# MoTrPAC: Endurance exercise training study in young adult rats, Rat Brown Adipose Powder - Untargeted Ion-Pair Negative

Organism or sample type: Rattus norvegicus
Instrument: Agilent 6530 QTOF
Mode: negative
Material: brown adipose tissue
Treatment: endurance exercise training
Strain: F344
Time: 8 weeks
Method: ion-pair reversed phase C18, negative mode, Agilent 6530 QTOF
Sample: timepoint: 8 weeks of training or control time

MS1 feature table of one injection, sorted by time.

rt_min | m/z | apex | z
4.95 | 1075.133 | 2.8e3 | 1
4.95 | 585.072 | 2.7e3 | -
4.95 | 600.033 | 2.3e3 | -
4.95 | 494.938 | 2.3e3 | -
4.95 | 325.904 | 2.3e3 | -
4.97 | 447.923 | 5.8e3 | -
4.97 | 603.041 | 5.2e3 | 1
4.97 | 286.060 | 4.2e3 | -
4.97 | 774.168 | 3.0e3 | 1
4.97 | 412.934 | 3.0e3 | -
4.97 | 368.923 | 2.7e3 | -
4.99 | 492.947 | 2.5e3 | -
4.99 | 619.050 | 2.2e3 | -
5.00 | 400.979 | 2.4e3 | -
5.02 | 657.946 | 2.7e3 | -
5.02 | 334.977 | 2.2e3 | -
5.02 | 450.923 | 2.2e3 | -
5.04 | 118.925 | 4.3e3 | -
5.05 | 529.926 | 4.4e3 | -
5.07 | 531.919 | 2.4e3 | -
5.07 | 462.925 | 2.3e3 | -
5.07 | 352.948 | 2.3e3 | -
5.09 | 605.909 | 2.4e3 | -
5.10 | 416.980 | 2.3e3 | -
5.10 | 331.981 | 2.3e3 | -
5.15 | 463.023 | 3.1e3 | -
5.15 | 491.964 | 2.2e3 | -
5.17 | 517.141 | 3.5e3 | -
5.19 | 525.005 | 3.0e3 | -
5.19 | 289.883 | 2.4e3 | -
5.22 | 274.105 | 3.0e3 | -
5.25 | 566.961 | 2.8e3 | -
5.27 | 515.974 | 2.5e3 | -
5.29 | 544.979 | 1.2e4 | 1
5.29 | 543.021 | 8.2e3 | 1
5.29 | 347.946 | 4.8e3 | 1
5.29 | 549.038 | 4.4e3 | -
5.29 | 558.990 | 3.6e3 | -
5.30 | 365.920 | 9.2e3 | 1
5.30 | 913.095 | 6.2e3 | 1
5.30 | 557.986 | 6.1e3 | -
5.30 | 929.061 | 2.8e3 | -
5.30 | 593.951 | 2.8e3 | -
5.30 | 991.038 | 2.8e3 | 1
5.30 | 625.025 | 2.7e3 | -
5.30 | 944.026 | 2.7e3 | 1
5.32 | 560.994 | 4.6e3 | 1
5.32 | 251.975 | 3.7e3 | -
5.32 | 579.969 | 3.4e3 | -
5.32 | 935.077 | 2.4e3 | -
5.34 | 449.918 | 2.5e3 | -
5.35 | 216.854 | 3.6e3 | -
5.35 | 504.935 | 2.9e3 | -
5.37 | 779.119 | 5.4e3 | 1
5.39 | 415.062 | 7.2e3 | -
5.39 | 432.984 | 5.6e3 | 1
5.39 | 667.125 | 4.5e3 | -
5.39 | 445.992 | 3.2e3 | -
5.39 | 681.205 | 3.2e3 | -
5.39 | 431.026 | 2.3e3 | -
5.39 | 467.972 | 2.2e3 | -
5.42 | 195.051 | 3.9e3 | -
5.42 | 329.967 | 2.4e3 | -
5.44 | 293.018 | 4.0e3 | -
5.44 | 293.047 | 3.3e3 | -
5.44 | 250.974 | 2.8e3 | -
5.44 | 423.928 | 2.3e3 | -
5.45 | 135.030 | 1.2e4 | -
5.45 | 241.012 | 6.8e3 | -
5.45 | 247.964 | 3.5e3 | -
5.47 | 375.019 | 3.0e3 | -
5.49 | 159.940 | 2.9e3 | -
5.50 | 267.935 | 6.3e3 | -
5.50 | 455.994 | 2.7e3 | -
5.50 | 353.963 | 2.3e3 | -
5.50 | 445.916 | 2.3e3 | -
5.52 | 841.247 | 1.1e4 | 1
5.54 | 249.978 | 9.5e3 | -
5.54 | 189.957 | 5.2e3 | -
5.54 | 544.148 | 3.5e3 | 1
5.54 | 843.257 | 3.5e3 | -
5.55 | 355.041 | 1.1e4 | -
5.55 | 599.995 | 9.1e3 | -
5.55 | 371.008 | 5.7e3 | -
5.55 | 102.976 | 4.5e3 | -
5.55 | 453.010 | 4.4e3 | -
5.55 | 437.044 | 4.1e3 | -
5.55 | 403.981 | 3.1e3 | -
5.55 | 578.188 | 3.1e3 | -
5.55 | 481.957 | 2.9e3 | -
5.55 | 412.956 | 2.8e3 | -
5.55 | 363.920 | 2.6e3 | -
5.55 | 651.068 | 2.5e3 | -
5.55 | 1115.294 | 2.3e3 | -
5.57 | 843.110 | 8.3e3 | -
5.57 | 388.979 | 7.7e3 | 1
5.57 | 445.991 | 7.4e3 | -
5.57 | 560.178 | 5.2e3 | -
5.57 | 467.973 | 5.1e3 | 1
5.57 | 386.979 | 4.6e3 | -
